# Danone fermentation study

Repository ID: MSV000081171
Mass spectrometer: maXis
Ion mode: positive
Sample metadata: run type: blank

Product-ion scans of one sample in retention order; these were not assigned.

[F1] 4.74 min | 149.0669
77.0391 14
105.0343 100
117.9463 15
120.0862 38
129.0543 15
134.0953 16
135.1028 56

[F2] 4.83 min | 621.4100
137.0172 7
142.9458 6
250.9428 5
262.9766 8
309.0057 6
328.8609 7
329.9539 6
337.1039 9
338.1017 6
352.0881 6
439.1667 7
618.0329 8
619.2952 8
621.4126 100

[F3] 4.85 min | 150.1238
105.0350 64
118.9997 7
134.0979 9
134.9733 7
135.1039 100
141.0253 16

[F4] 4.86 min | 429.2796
216.0321 6
220.9307 10
223.9916 7
250.9478 6
261.1052 9
266.8943 9
289.9367 10
294.9358 7
311.3054 6
323.0213 9
358.8998 10
373.2354 6
427.0587 11
429.2805 100

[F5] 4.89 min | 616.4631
105.0692 35
117.0943 60
226.8864 36
337.1025 55
340.1085 31
359.0298 39
387.0401 31
425.3153 39
467.1338 36
500.9005 32
552.9102 31
586.0012 45
599.4413 56
616.4667 100

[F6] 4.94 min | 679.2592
101.0577 4
187.0001 3
327.0185 3
337.1054 54
338.1079 15
365.1357 100
366.1392 18
367.1472 9
544.7790 3

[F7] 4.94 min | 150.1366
95.0529 10
105.0330 47
106.0384 21
122.0199 9
123.9728 8
132.1010 8
134.0940 10
135.1048 100
136.1108 10

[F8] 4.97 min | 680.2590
178.9955 4
335.6808 4
337.1078 72
338.1085 11
346.3306 4
362.9778 4
365.1367 100
366.0874 4
366.1402 33
366.8409 3
612.9597 4
620.9789 4
623.8433 3
678.2931 3

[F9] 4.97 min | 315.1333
105.0335 17
149.0592 100
150.0606 12
173.1196 3

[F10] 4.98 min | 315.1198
105.0345 14
149.0595 100
150.0628 10

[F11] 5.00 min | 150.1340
78.0461 12
95.0495 11
104.0074 8
105.0321 45
120.0785 13
134.0997 18
135.1050 100
136.1071 8

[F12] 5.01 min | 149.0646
105.0311 100
105.1375 15
121.0908 16
130.0523 16
134.1039 19
135.1029 60

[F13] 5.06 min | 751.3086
104.0574 7
216.0223 7
217.0003 7
283.1511 8
299.1447 9
329.8941 11
337.1034 26
437.1909 100
438.2037 27
456.8562 7
493.9806 7
536.8109 9
656.7139 8
680.3953 8

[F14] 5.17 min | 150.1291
75.1006 2
91.0558 1
105.0333 2
106.0332 1
122.0198 2
131.9735 1
132.0264 2
133.8367 2
134.0975 2
135.1053 12
136.1047 1
150.1277 100

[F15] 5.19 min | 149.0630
89.0537 3
105.0333 24
134.0912 5
135.1017 22
149.0591 100

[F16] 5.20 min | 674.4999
159.1380 21
164.9351 19
216.9124 12
250.9009 12
291.1999 14
337.1082 84
365.0800 20
365.1328 100
378.6684 19
424.7339 17
570.6528 12
614.5397 16
639.2890 17
672.0964 13

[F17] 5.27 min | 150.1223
105.0333 33
120.0749 7
134.0979 12
135.1034 100
136.0894 10
136.8203 9
148.1106 7

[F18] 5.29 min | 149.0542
74.9644 11
105.0332 100
120.0867 18
128.0159 13
131.9853 10
135.1051 96

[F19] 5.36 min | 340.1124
125.0317 3
142.9506 3
163.0748 24
223.1709 3
285.0067 4
319.8542 5
321.2116 4
338.1052 100

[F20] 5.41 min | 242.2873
111.1171 6
135.1197 9
142.9447 7
183.1392 11
195.1432 8
223.0251 7
233.0749 8
242.2866 100

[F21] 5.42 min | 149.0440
105.0331 100
105.8482 11
135.1047 69

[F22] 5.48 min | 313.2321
90.9818 4
105.0324 15
106.0166 6
137.1325 6
149.0590 100
150.0626 10
210.9848 4
230.8889 3
251.1232 3
264.8993 4
278.8764 4
281.9316 6
313.2343 39

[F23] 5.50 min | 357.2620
99.0798 7
163.0751 16
215.0380 6
296.9586 9
304.9117 5
306.1141 8
306.1622 6
310.8721 7
313.0575 9
333.0299 8
338.2067 7
341.2014 6
355.2769 23
357.2622 100

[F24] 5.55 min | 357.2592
163.0838 10
167.0844 4
219.0625 6
333.3097 4
355.1964 5
355.2785 14
357.2636 100

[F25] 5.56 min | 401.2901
122.9814 6
150.0609 4
189.9286 5
215.0242 6
219.0195 4
241.1239 6
266.8951 5
304.9900 7
328.8705 5
360.9571 5
362.8464 5
381.2030 7
399.2973 11
401.2873 100

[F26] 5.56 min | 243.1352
85.0995 8
105.0340 6
186.9086 5
197.0128 5
220.9436 7
236.0368 5
243.1357 100

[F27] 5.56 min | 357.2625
133.9702 5
142.8540 4
163.0725 8
204.0428 5
220.9317 6
228.2072 5
260.8589 5
261.9220 4
265.1131 4
301.2501 4
311.1862 5
337.1504 5
355.2769 15
357.2621 100

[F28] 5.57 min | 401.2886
109.0638 6
119.9795 6
169.1741 8
206.8872 4
213.0540 5
216.0117 4
282.8867 6
295.1293 5
326.9164 4
327.0711 4
399.3049 6
401.2918 100

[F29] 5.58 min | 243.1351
82.9429 4
90.9745 4
128.9855 5
132.9623 4
180.9548 4
190.9631 3
226.1765 4
243.1338 100

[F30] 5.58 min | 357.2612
86.9544 4
95.0497 4
105.0268 6
130.8994 8
163.0810 4
164.9301 4
169.9332 6
204.9085 5
208.9653 4
272.8446 6
287.9182 5
309.9117 7
355.2809 20
357.2591 100

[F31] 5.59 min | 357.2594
119.0887 6
129.0549 5
163.0763 9
212.8791 6
220.9337 6
283.0590 4
284.9306 5
318.8723 5
322.8015 4
326.0258 5
347.2002 6
355.2789 15
357.2597 100

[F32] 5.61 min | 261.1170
143.9938 59
147.0121 84
164.9304 57
190.0090 51
195.9721 62
217.0945 68
242.0215 43
242.9026 100

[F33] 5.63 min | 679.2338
135.9552 9
201.0789 5
230.0727 4
278.8978 4
328.8434 4
337.1018 59
338.1110 20
365.1362 100
366.1342 31
374.0861 4
402.8204 4
434.9695 4
559.2877 4
601.8589 4

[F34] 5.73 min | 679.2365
135.0867 4
243.0869 3
337.1072 29
338.1093 3
365.1358 100
366.1370 13
497.7148 4
592.7636 3
636.9702 4

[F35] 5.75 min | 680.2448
186.8925 4
222.8827 5
243.0951 4
318.1058 4
322.3083 3
337.1013 46
338.0782 4
338.1090 17
365.1366 100
366.1432 26
480.8190 4
525.1841 4

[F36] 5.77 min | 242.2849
101.9431 4
213.9757 4
223.0928 4
242.2859 100

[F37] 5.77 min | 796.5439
124.9370 19
159.0894 20
227.8764 22
406.7405 22
449.0937 19
475.8722 16
593.1833 19
606.8890 19
704.7762 23
725.8237 18
732.7389 30
749.0630 19
750.9585 19
796.5422 100

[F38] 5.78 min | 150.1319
105.0333 31
120.0825 5
132.0049 5
134.0955 24
135.1043 100
136.1119 4

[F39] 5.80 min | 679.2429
337.1059 31
338.1120 19
339.1180 3
365.1356 100
366.1377 20
367.1522 4

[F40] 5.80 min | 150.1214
105.0335 29
106.0372 8
121.0905 6
135.1043 100
144.9767 5

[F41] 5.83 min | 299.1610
102.0881 8
111.1185 9
134.0758 11
163.1429 8
185.0007 7
233.0630 7
241.9370 7
247.0862 11
254.2868 7
277.0956 10
279.2206 6
280.2334 5
296.9045 8
299.1628 100

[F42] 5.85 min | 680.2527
126.9588 4
337.1045 91
338.1126 14
339.1104 7
341.2087 5
364.9818 5
365.1336 100
366.1398 31
368.1149 5
425.1285 5
494.8712 5
499.7497 5
663.0520 5
677.4034 5

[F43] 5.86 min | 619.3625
188.8842 6
190.9234 7
207.0641 5
309.9474 7
324.9382 5
350.8276 6
365.1624 10
428.8848 7
501.3495 5
535.0218 5
558.9323 6
617.3055 5
617.4145 6
619.3665 100

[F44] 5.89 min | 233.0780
82.0265 7
105.0342 9
121.1000 7
188.9188 8
215.0318 10
233.0783 100

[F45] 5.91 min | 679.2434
256.9560 5
279.1375 4
336.9318 5
337.0650 4
337.1071 38
338.1052 10
339.1090 7
365.1366 100
366.1393 31
369.0783 5
393.0406 5
482.8315 4
554.2313 4
613.7650 4

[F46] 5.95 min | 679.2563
140.0690 4
226.9643 5
278.0142 4
337.1024 49
338.1046 23
344.1089 3
365.0641 6
365.1353 100
366.1417 29
367.1473 5
421.0028 4
424.8912 4
510.7687 5
635.0673 4

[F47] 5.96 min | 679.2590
106.0102 8
154.9197 6
244.8628 5
303.1373 4
337.1044 47
338.1069 9
365.0971 6
365.1372 100
366.1396 35
377.0611 5
405.0141 5
487.3881 7
580.8588 4
635.8359 6

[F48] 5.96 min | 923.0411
247.9332 51
248.9202 22
250.9140 32
259.9397 17
299.9221 26
321.9286 18
451.9400 18
545.9451 20
565.9595 38
566.9794 17
657.9664 19
677.9689 56
789.9955 100
790.9764 30

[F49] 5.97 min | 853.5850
164.9323 9
261.1132 11
306.9001 9
332.2187 12
352.9937 10
365.1380 9
402.9476 9
528.8448 10
621.4113 9
651.1367 11
703.0378 12
804.9226 9
829.0472 9
853.5928 100

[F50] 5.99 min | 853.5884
90.9779 6
177.0947 7
226.9540 6
306.8589 5
412.9073 6
482.8087 6
585.0981 7
594.9526 7
706.1243 7
741.4169 7
794.0594 6
807.9887 8
850.0903 10
853.5854 100

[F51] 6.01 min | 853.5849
103.0164 7
157.0634 9
197.0461 6
294.3343 9
337.0956 8
397.8383 8
476.2035 6
499.1811 5
612.7243 6
676.9982 6
746.9164 7
752.9633 6
794.9828 6
853.5824 100

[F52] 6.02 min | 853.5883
200.9593 4
469.0230 7
480.9900 5
508.3367 6
549.4669 6
675.9549 5
757.1962 5
772.3932 5
792.7814 5
808.0208 10
827.9700 5
851.1978 5
851.5444 7
853.5892 100

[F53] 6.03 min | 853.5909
83.0148 11
144.9503 8
226.9480 6
262.9242 6
336.8706 8
494.7285 5
520.8203 6
622.6866 7
749.7593 6
807.9724 7
850.0477 6
850.6581 6
850.9958 9
853.5858 100

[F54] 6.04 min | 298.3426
113.0601 9
135.1227 13
199.9606 6
211.9422 9
238.8593 11
254.8963 7
255.1217 6
266.9462 6
274.9087 6
279.2227 7
281.2523 6
298.3445 100

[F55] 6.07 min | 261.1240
113.0951 43
142.9480 73
152.0748 59
162.0089 70
163.0156 70
174.0034 100

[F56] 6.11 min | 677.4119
225.1312 5
242.9118 3
337.1049 27
338.1085 11
365.1356 100
366.1344 10
631.3998 4
677.4104 24

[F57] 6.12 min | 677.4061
82.9454 6
160.9708 5
237.1182 6
288.8581 4
337.1053 36
338.1194 5
364.9605 4
365.1358 100
366.1399 12
472.9241 6
514.9915 5
631.4022 7
632.4116 5
677.4118 38

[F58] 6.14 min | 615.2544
287.1205 4
337.0700 14
337.1046 100
338.1037 11
339.1088 5
392.0700 3
407.2531 4
575.0466 3

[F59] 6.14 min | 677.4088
127.8681 5
198.9540 4
246.8633 6
301.1319 4
337.1037 91
338.0747 4
338.0992 5
365.1365 100
366.1478 35
392.9089 4
516.7494 5
619.3677 7
639.8760 5
677.4106 45

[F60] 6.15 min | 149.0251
105.0341 66
111.8763 12
130.9165 7
134.0981 18
135.1042 100
149.0229 37

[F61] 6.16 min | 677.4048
335.1627 7
336.9775 7
337.1061 81
338.1065 17
364.1392 8
365.1346 100
366.1420 46
367.1609 9
474.0425 5
481.0203 7
631.4044 8
632.4138 8
675.4594 5
677.4074 68

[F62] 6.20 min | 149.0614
105.0334 16
114.8768 4
119.0859 6
121.0898 4
134.0938 3
135.1031 49
149.0589 100

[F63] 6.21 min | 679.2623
158.9536 5
273.9427 6
337.1054 51
338.1020 16
364.1440 6
365.1376 100
366.0287 6
366.1425 37
367.1415 6
372.1527 4
394.9792 4
495.0782 5
612.9089 4
677.4086 27

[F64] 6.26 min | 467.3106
186.1264 12
208.8315 8
254.8996 7
261.1112 6
288.1161 6
324.8497 6
326.2066 6
365.1154 6
366.8241 6
388.9999 8
399.8492 7
451.0511 6
465.2247 7
467.3067 100

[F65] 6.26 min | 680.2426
129.1050 5
158.8978 7
284.2375 5
287.1509 6
337.1052 82
338.1047 12
358.9661 8
365.1356 100
365.1906 5
366.1372 22
367.1460 6
599.8002 6
631.4132 5
677.3987 10

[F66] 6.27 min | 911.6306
176.9792 8
280.8833 5
306.0168 6
322.8365 5
330.8686 7
337.1186 9
352.8274 6
374.0247 5
406.9013 6
576.8434 5
613.5700 6
821.0405 5
909.6276 6
911.6329 100

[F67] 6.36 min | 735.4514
161.1312 11
164.9310 8
262.9424 11
390.9088 9
400.7279 8
421.2402 11
425.2236 7
495.8282 8
579.3004 7
582.0563 8
622.2419 11
634.9257 9
689.4406 14
735.4503 100

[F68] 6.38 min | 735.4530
203.1290 10
262.9216 9
265.2469 10
335.1576 10
510.8195 10
530.9451 11
575.3754 9
640.5856 9
664.2531 9
689.4502 28
690.4633 14
731.5296 10
732.4902 9
735.4479 100

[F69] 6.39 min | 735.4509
97.0653 5
164.9349 8
204.1369 5
233.0820 9
234.9302 5
311.9488 6
338.1062 9
372.8144 5
624.8163 7
659.8358 7
689.4315 18
691.2930 6
715.5316 6
735.4529 100

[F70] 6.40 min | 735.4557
184.0772 7
316.9476 9
383.9916 7
421.0561 8
421.2310 16
456.7933 7
496.4935 7
585.4258 7
658.6741 6
666.8163 8
689.4432 13
703.6122 6
729.8026 6
735.4515 100

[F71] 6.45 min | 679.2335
144.0669 4
254.8822 4
337.1083 50
338.1163 6
365.0550 5
365.1381 100
366.1355 21
367.1656 6
383.8960 4
544.7661 4
573.3033 4
618.9750 6
625.3806 4
677.4165 8

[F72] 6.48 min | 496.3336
81.0330 15
90.9766 19
167.1406 8
312.8613 11
322.8817 11
329.8590 8
336.8768 9
362.9309 14
380.9879 13
407.7739 8
453.9432 9
493.3421 10
494.5732 10
496.3342 100

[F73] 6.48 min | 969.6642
111.0486 7
151.0671 9
200.9632 11
337.1020 9
376.9276 8
449.1597 6
471.0024 7
481.3188 7
628.7444 8
636.8871 7
666.7634 8
868.9739 9
967.0524 7
969.6678 100

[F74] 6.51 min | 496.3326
155.0712 8
204.9187 5
226.9532 7
268.8808 6
290.9388 5
312.8651 7
322.8999 8
337.1119 13
359.9855 7
370.9771 4
376.0972 4
420.8990 7
449.8097 5
496.3333 100

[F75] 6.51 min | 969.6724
179.1048 7
216.9303 6
227.9560 7
349.1638 6
351.1112 7
352.9103 8
429.0679 8
444.8403 10
458.8447 7
587.8517 6
662.6965 6
767.2748 8
955.6503 6
969.6672 100

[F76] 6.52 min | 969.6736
211.1170 6
226.9018 6
264.9307 7
337.1042 12
342.8564 6
440.8078 7
468.9050 6
471.8667 6
477.8166 6
569.0236 8
619.6295 9
671.9554 6
763.9837 6
969.6696 100

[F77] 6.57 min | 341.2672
147.1177 7
150.0114 6
163.0752 100
210.1115 5
216.9127 6
224.8824 5
226.2218 7
238.8967 9
242.2824 5
294.0168 10
336.8586 6
338.1027 8
339.1077 38
341.2687 95

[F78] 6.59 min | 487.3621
164.9329 9
186.9113 8
204.9185 8
226.9626 11
254.9102 14
267.0023 7
287.1680 6
291.1790 6
345.8990 8
352.9016 11
380.7626 8
389.1562 6
426.9189 7
487.3674 100

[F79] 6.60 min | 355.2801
85.0438 7
100.0806 6
123.1219 8
131.0854 6
183.9795 5
216.9220 7
218.9177 9
220.9384 6
223.0945 6
225.8278 6
313.2928 8
331.2999 11
338.3330 13
355.2777 100

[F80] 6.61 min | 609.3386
164.9282 6
172.0315 6
246.8874 9
249.0128 6
295.1484 8
301.9722 6
337.1121 10
365.1368 10
475.0107 6
562.9369 6
577.0473 7
588.8704 8
606.1289 9
609.3401 100

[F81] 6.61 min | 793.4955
184.0661 6
186.9149 8
226.9448 20
322.8838 6
334.9167 6
522.7582 6
633.3747 6
676.7696 6
678.8325 6
745.8726 8
747.4908 19
748.4673 6
789.5364 8
793.4928 100

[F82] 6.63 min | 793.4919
132.9892 4
215.0744 5
226.9635 7
264.9236 5
429.8388 5
452.8680 6
463.8976 5
608.3847 5
747.4951 20
748.4907 6
785.3740 5
789.7500 4
790.5505 4
793.4923 100

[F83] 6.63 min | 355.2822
90.9749 6
100.0653 5
123.0427 7
125.0229 4
129.0769 6
183.1360 4
288.9346 11
323.2026 8
332.2989 5
338.3423 10
353.2674 5
355.2816 100

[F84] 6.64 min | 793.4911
136.0802 12
226.9526 11
342.1916 11
372.8830 6
418.8249 6
560.8276 9
689.4459 7
701.4791 8
724.7973 7
730.5726 8
747.4842 34
789.5485 6
790.6022 17
793.4905 100

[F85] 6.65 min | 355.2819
133.9102 5
153.0963 5
163.1147 5
164.0762 6
186.9117 5
272.8664 5
275.8754 5
288.9212 5
294.1872 7
314.8412 6
328.9244 4
331.3044 12
347.0082 7
355.2827 100

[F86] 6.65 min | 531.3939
107.9665 54
140.0682 44
157.0829 73
215.1198 41
242.2894 41
256.9391 49
268.9332 56
320.2195 51
327.9291 49
337.1021 100
346.8747 98
414.8489 49
438.8679 49
469.9107 41

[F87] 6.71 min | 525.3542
109.0661 8
164.9276 21
177.1198 11
219.1584 5
256.8674 7
262.9208 7
273.1869 5
286.8857 5
288.9262 5
337.1158 5
438.3365 5
509.4171 5
522.5982 10
525.3485 100

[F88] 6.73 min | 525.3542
99.0792 3
117.0906 6
175.1344 3
186.1167 3
233.1719 7
251.1243 4
265.9657 4
270.9749 5
337.1011 9
338.9213 3
389.2658 4
429.2904 3
459.0505 4
525.3563 100

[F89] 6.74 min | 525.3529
74.9096 3
80.9515 3
89.0619 4
128.9557 3
140.0676 3
164.9260 3
186.1234 9
186.9113 5
256.9694 4
337.1060 8
412.8600 3
509.3918 9
522.6071 5
525.3502 100

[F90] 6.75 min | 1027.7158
140.9610 6
143.0449 8
215.0301 7
216.9862 8
226.9443 8
343.2130 7
350.8292 14
433.3167 11
528.9662 8
547.8427 7
670.7026 7
684.9143 7
990.8682 7
1027.7159 100

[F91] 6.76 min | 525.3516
81.0299 4
101.0596 6
117.0918 6
120.9856 4
140.9578 4
164.9324 4
186.1276 6
233.1758 5
298.8977 5
337.0884 7
365.1389 5
522.3391 5
522.6061 5
525.3537 100
